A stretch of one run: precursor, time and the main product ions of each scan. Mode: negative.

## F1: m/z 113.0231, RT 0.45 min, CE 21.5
strong (>30%): 68.9942

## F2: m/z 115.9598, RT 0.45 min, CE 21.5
strong (>30%): 99.9243
medium (5-30%): 70.8621
weak (<5%): 115.9614

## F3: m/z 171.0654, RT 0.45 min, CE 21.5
strong (>30%): 127.0752 134.8932 136.8902 171.0651
medium (5-30%): 54.0104 54.9280 98.9382 115.9194 118.9570 125.9285 127.1117 131.1113 135.8934 136.8622

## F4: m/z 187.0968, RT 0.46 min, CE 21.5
strong (>30%): 125.0958 187.0968
medium (5-30%): 70.9722 113.9249
weak (<5%): 99.9248 115.9194 116.9271 126.0992 143.8977 158.8921 159.8928 169.0857

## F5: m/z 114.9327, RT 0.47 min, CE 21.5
strong (>30%): 99.9243 114.9327
medium (5-30%): 68.9941 97.9297

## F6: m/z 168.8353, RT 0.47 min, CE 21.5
strong (>30%): 125.0959 168.8352
medium (5-30%): 71.0486 97.0640 125.0593 134.8639 134.8934
weak (<5%): 62.0144 113.8645 132.8662

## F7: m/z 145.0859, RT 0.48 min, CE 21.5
strong (>30%): 100.9321 115.9193
medium (5-30%): 99.9242 116.9194
weak (<5%): 116.9272

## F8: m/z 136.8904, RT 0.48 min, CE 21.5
strong (>30%): 136.8905
medium (5-30%): 93.0331
weak (<5%): 67.8857 81.0579 99.9242

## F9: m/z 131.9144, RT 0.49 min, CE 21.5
strong (>30%): 115.9193
medium (5-30%): 99.9243
weak (<5%): 100.9320

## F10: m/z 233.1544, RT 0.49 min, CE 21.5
strong (>30%): 233.1541
weak (<5%): 83.0485 90.9698 131.8987 188.9418

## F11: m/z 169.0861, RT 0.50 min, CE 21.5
strong (>30%): 125.0959 134.8933 169.0858
medium (5-30%): 97.0642 123.0804 125.0591 134.8640
weak (<5%): 88.9543

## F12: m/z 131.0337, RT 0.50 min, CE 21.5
strong (>30%): 87.0435 99.9242 113.9247
medium (5-30%): 57.9253 85.0644 113.0238 131.0335

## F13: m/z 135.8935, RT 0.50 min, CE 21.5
strong (>30%): 135.8934
medium (5-30%): 70.7011 99.9244
weak (<5%): 54.5514 58.1580 83.1815 85.4268 103.8076

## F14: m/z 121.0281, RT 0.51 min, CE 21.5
strong (>30%): 121.0281
medium (5-30%): 70.9147
weak (<5%): 94.0279

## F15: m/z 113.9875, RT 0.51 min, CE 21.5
strong (>30%): 68.9942 69.9976 97.9298
medium (5-30%): 70.0013 113.9876

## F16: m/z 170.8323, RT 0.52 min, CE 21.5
strong (>30%): 127.0751 170.8322
medium (5-30%): 126.0997 126.8799 136.8910
weak (<5%): 59.9548 113.9250 135.8931

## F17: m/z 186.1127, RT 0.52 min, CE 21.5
strong (>30%): 125.0958 186.1126
medium (5-30%): 158.8918
weak (<5%): 142.8969

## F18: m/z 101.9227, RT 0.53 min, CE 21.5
strong (>30%): 99.9243 101.9225

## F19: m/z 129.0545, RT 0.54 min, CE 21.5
strong (>30%): 84.9836 85.0280 99.9244 129.0545
medium (5-30%): 59.9108

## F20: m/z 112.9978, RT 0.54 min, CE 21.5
strong (>30%): 68.9942

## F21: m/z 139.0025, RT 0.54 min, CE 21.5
strong (>30%): 81.9537 111.0072 139.0025

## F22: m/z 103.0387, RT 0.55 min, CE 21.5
strong (>30%): 57.0331 70.8775 100.9246 103.0387
medium (5-30%): 70.8816 99.9241

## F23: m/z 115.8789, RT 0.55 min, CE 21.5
strong (>30%): 99.9243
weak (<5%): 115.8768

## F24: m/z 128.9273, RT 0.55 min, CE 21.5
strong (>30%): 84.9836 85.0280 99.9245

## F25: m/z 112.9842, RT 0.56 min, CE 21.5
strong (>30%): 68.9942
medium (5-30%): 112.9842

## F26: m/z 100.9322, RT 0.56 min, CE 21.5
strong (>30%): 100.9322
weak (<5%): 70.0196

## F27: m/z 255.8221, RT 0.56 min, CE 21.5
strong (>30%): 219.8449
medium (5-30%): 255.8211
weak (<5%): 251.8614

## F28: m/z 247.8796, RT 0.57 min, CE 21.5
strong (>30%): 212.9099
medium (5-30%): 118.9230 134.8933 160.9466 170.9080 173.0810

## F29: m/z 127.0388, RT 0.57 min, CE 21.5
strong (>30%): 56.8383 71.1942 71.1997 71.2032 71.2065 83.0487 127.0386

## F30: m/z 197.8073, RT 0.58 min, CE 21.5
strong (>30%): 197.8073
medium (5-30%): 160.8411 162.8381

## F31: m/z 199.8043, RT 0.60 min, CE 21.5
strong (>30%): 199.8043
medium (5-30%): 162.8381 164.8349
weak (<5%): 99.9245 104.0326 155.1065 155.8918

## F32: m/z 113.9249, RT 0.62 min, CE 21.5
strong (>30%): 113.9249
medium (5-30%): 68.9943 69.9976 97.9298
weak (<5%): 97.1057

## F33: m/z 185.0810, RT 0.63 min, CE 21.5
strong (>30%): 141.0907 156.8937 185.0815
medium (5-30%): 93.9037 99.9244 125.0961 139.8297 140.8989 141.0538

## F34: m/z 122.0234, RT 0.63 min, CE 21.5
strong (>30%): 94.0283 122.0234
medium (5-30%): 85.9222

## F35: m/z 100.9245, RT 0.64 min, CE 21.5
strong (>30%): 100.9245
medium (5-30%): 70.0205
weak (<5%): 57.0331

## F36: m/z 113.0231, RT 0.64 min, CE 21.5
strong (>30%): 68.9942

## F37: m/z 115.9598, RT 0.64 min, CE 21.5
strong (>30%): 99.9243
medium (5-30%): 115.9590

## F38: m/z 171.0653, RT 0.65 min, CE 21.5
strong (>30%): 127.0749 134.8932 135.8934 136.8907 171.0656
medium (5-30%): 72.9413 109.0643 114.9329 115.9196 127.1113

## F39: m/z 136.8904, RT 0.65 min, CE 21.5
strong (>30%): 136.8905
medium (5-30%): 70.8964
weak (<5%): 52.9255 65.9051 93.0330 99.9243

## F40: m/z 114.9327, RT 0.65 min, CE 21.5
strong (>30%): 99.9243 114.9327
medium (5-30%): 68.9941 70.9720 97.9296

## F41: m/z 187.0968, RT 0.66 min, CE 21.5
strong (>30%): 125.0958 187.0968
medium (5-30%): 113.9253 158.8923 159.8925
weak (<5%): 97.9298 99.9243 115.9196 116.9272 126.0998 142.8972 143.8979

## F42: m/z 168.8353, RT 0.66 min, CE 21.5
strong (>30%): 125.0958 168.8352
medium (5-30%): 71.0486 97.0644 134.8933
weak (<5%): 93.0602 97.9176

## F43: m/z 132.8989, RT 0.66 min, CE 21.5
strong (>30%): 115.9193
medium (5-30%): 100.9322 132.8990

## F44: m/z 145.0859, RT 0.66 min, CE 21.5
strong (>30%): 100.9322 115.9193
medium (5-30%): 99.9243 116.9195
weak (<5%): 116.9272

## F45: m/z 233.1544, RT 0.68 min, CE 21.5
strong (>30%): 233.1542
weak (<5%): 83.0488 99.0067 117.8778 188.9431 212.9268 226.8432

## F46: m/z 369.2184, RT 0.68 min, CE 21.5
strong (>30%): 62.0673 116.9568 119.0805 208.2349 233.1638 295.1811 366.1618

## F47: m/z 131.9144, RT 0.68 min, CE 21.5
strong (>30%): 115.9193
medium (5-30%): 99.9242 100.9321

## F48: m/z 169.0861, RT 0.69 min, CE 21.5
strong (>30%): 125.0958 134.8934 169.0864
medium (5-30%): 71.0488 125.0591 134.8640

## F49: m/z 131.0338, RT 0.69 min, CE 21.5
strong (>30%): 87.0436 99.9243 113.9248
medium (5-30%): 63.9100 85.0644 109.0199 131.0336

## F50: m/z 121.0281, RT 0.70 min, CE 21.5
strong (>30%): 121.0282
medium (5-30%): 70.9153 94.0285
weak (<5%): 98.9367 103.0066

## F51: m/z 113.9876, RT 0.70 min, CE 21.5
strong (>30%): 68.9943 69.9976 97.9299
medium (5-30%): 56.9796 113.9875

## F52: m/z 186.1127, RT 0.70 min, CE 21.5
strong (>30%): 125.0958 186.1127
medium (5-30%): 71.0883 71.0925 99.9244 139.8884 158.8925
weak (<5%): 141.9039 142.8969

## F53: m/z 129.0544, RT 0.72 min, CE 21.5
strong (>30%): 84.9835 85.0278 99.9242 101.0228 129.0545
medium (5-30%): 76.9087 124.0951

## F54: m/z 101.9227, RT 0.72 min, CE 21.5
strong (>30%): 99.9243 101.9226

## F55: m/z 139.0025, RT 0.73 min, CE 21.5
strong (>30%): 62.9955 100.9245 111.0071 139.0026

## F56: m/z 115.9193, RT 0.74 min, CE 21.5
strong (>30%): 115.9193
medium (5-30%): 99.9243
weak (<5%): 70.4404

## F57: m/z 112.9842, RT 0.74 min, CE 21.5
strong (>30%): 68.9942
medium (5-30%): 112.9842

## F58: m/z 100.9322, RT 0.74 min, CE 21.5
strong (>30%): 99.9243 100.9245 100.9321
weak (<5%): 100.9672 101.0230

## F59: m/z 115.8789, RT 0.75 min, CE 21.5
strong (>30%): 99.9243

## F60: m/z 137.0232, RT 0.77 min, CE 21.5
strong (>30%): 93.0331 137.0233

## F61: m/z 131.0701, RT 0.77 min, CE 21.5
strong (>30%): 87.0436 99.9242 113.9249
medium (5-30%): 85.0644 98.9380 113.0227 122.9090 126.8809 131.0702

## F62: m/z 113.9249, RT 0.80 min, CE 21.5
strong (>30%): 113.9248
medium (5-30%): 68.9942 69.9976 97.9297
weak (<5%): 59.9350

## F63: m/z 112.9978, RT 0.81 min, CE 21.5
strong (>30%): 68.9942

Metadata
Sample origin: Solanum lycopersicum
Instrument: Thermo Q Exactive Plus Orbitrap
Study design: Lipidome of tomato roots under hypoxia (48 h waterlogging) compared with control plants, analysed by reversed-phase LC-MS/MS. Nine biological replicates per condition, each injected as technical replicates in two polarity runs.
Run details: extract: isopropanol/chloroform/methanol lipid extraction; method: C30 reversed phase, negative mode; strain: Moneymaker; treatment: hypoxia (48 h waterlogging); material: roots
Study: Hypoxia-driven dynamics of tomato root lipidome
